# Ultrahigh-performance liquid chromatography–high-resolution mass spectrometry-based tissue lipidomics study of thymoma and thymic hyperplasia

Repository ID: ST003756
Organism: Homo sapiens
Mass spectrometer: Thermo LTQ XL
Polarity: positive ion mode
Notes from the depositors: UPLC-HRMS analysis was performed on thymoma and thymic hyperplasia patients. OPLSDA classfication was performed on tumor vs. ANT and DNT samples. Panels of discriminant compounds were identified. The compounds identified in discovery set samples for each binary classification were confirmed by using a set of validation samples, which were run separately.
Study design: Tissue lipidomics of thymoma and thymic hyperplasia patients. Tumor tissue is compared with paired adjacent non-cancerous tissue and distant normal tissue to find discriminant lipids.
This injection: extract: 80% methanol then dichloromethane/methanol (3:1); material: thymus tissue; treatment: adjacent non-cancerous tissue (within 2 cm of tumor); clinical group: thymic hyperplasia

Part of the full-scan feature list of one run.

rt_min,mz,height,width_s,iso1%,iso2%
6.40,770.598,6.7e3,10,-,-
6.40,703.380,6.5e3,10,-,-
6.42,782.680,2.6e4,13,-,-
6.42,782.470,2.3e4,15,-,-
6.42,783.657,2.1e4,13,-,-
6.42,808.554,2.1e4,16,53,-
6.42,808.632,1.7e4,13,69,-
6.42,705.601,1.1e4,14,-,-
6.42,762.547,1.1e4,15,-,-
6.42,661.528,1.0e4,12,-,-
6.42,808.486,8.3e3,7,-,-
6.42,782.855,7.8e3,5,-,-
6.42,429.373,7.0e3,15,-,-
6.43,808.621,2.7e4,8,44,-
6.43,783.501,1.4e4,14,-,-
6.43,782.769,9.9e3,13,-,-
6.43,332.331,7.1e3,14,-,-
6.45,704.500,9.7e3,10,-,-
6.45,202.149,7.8e3,12,-,-
6.45,784.521,7.4e3,12,-,-
6.45,174.128,7.0e3,34,-,-
6.45,436.341,6.9e3,12,-,-
6.45,818.601,6.4e3,20,-,-
6.46,741.530,1.1e4,12,-,-
6.46,103.123,1.1e4,12,-,-
6.46,722.548,7.8e3,6,61,-
6.48,742.574,4.7e4,12,56,-
6.48,429.415,1.3e4,5,-,-
6.48,744.517,1.1e4,15,-,-
6.48,704.506,8.1e3,5,-,-
6.48,877.563,7.4e3,6,-,-
6.48,709.547,7.1e3,8,-,-
6.49,732.532,1.9e4,11,-,-
6.49,200.164,1.5e4,5,-,-
6.49,509.503,1.4e4,8,-,-
6.49,767.687,1.1e4,9,55,-
6.49,928.588,9.6e3,7,-,-
6.49,384.337,9.1e3,11,-,-
6.51,703.547,5.8e4,11,58,-
6.51,406.329,4.6e4,10,-,-
6.51,708.510,9.5e3,5,-,-
6.51,808.643,8.8e3,14,-,-
6.51,707.589,8.5e3,10,-,-
6.51,831.567,7.8e3,16,-,-
6.51,755.607,6.8e3,8,-,-
6.51,356.316,6.6e3,9,-,-
6.52,703.530,3.0e4,9,-,-
6.52,728.559,2.4e4,8,37,-
6.52,703.702,1.2e4,6,-,-
6.52,443.395,7.1e3,8,-,-
6.57,703.615,4.7e4,22,-,-
6.57,732.593,1.3e4,21,-,-
6.57,836.617,1.1e4,5,-,-
6.57,729.567,1.0e4,15,-,-
6.58,816.589,1.6e4,10,61,-
6.58,743.554,1.4e4,5,-,-
6.58,774.526,1.2e4,12,-,-
6.58,182.577,7.7e3,10,-,-
6.60,784.601,3.5e4,5,-,-
6.60,758.229,1.7e4,14,-,-
6.60,759.404,1.7e4,9,-,-
6.60,743.055,9.7e3,9,-,-
6.60,761.524,8.1e3,7,-,-
6.61,778.042,3.5e4,11,-,-
6.61,769.557,3.5e4,10,-,-
6.61,703.556,3.0e4,8,-,-
6.61,200.170,2.5e4,8,-,-
6.61,1172.833,1.6e4,7,-,-
6.61,759.950,1.3e4,9,-,-
6.61,754.580,1.1e4,14,-,-
6.63,758.440,5.8e4,11,50,-
6.63,760.543,4.8e4,12,-,-
6.63,796.523,4.4e4,15,59,-
6.63,759.471,4.1e4,17,-,-
6.63,758.857,3.6e4,8,63,-
6.63,758.273,3.0e4,16,112,-
6.63,759.689,2.5e4,16,45,-
6.63,842.520,2.3e4,13,-,-
6.63,758.218,2.3e4,10,-,-
6.63,398.762,1.8e4,22,-,-
6.63,846.542,1.8e4,16,-,-
6.63,758.941,1.8e4,12,101,-
6.63,759.752,1.7e4,9,58,-
6.63,758.243,1.7e4,7,-,-
6.63,759.928,1.6e4,7,-,-
6.63,759.769,1.6e4,4,-,-
6.63,759.035,1.6e4,14,-,-
6.63,758.177,1.6e4,14,-,-
6.63,760.935,1.4e4,11,83,-
6.63,758.043,1.2e4,7,-,-
6.63,768.551,1.1e4,8,-,-
6.63,760.327,1.0e4,6,-,-
6.63,757.982,9.2e3,4,-,-
6.63,794.551,9.0e3,5,-,-
6.63,757.878,6.6e3,5,-,-
6.64,200.167,3.4e4,12,-,-
6.64,874.537,3.4e4,16,-,-
6.64,758.845,2.9e4,10,72,-
6.64,758.304,2.9e4,11,111,-
6.64,758.292,2.7e4,12,117,-
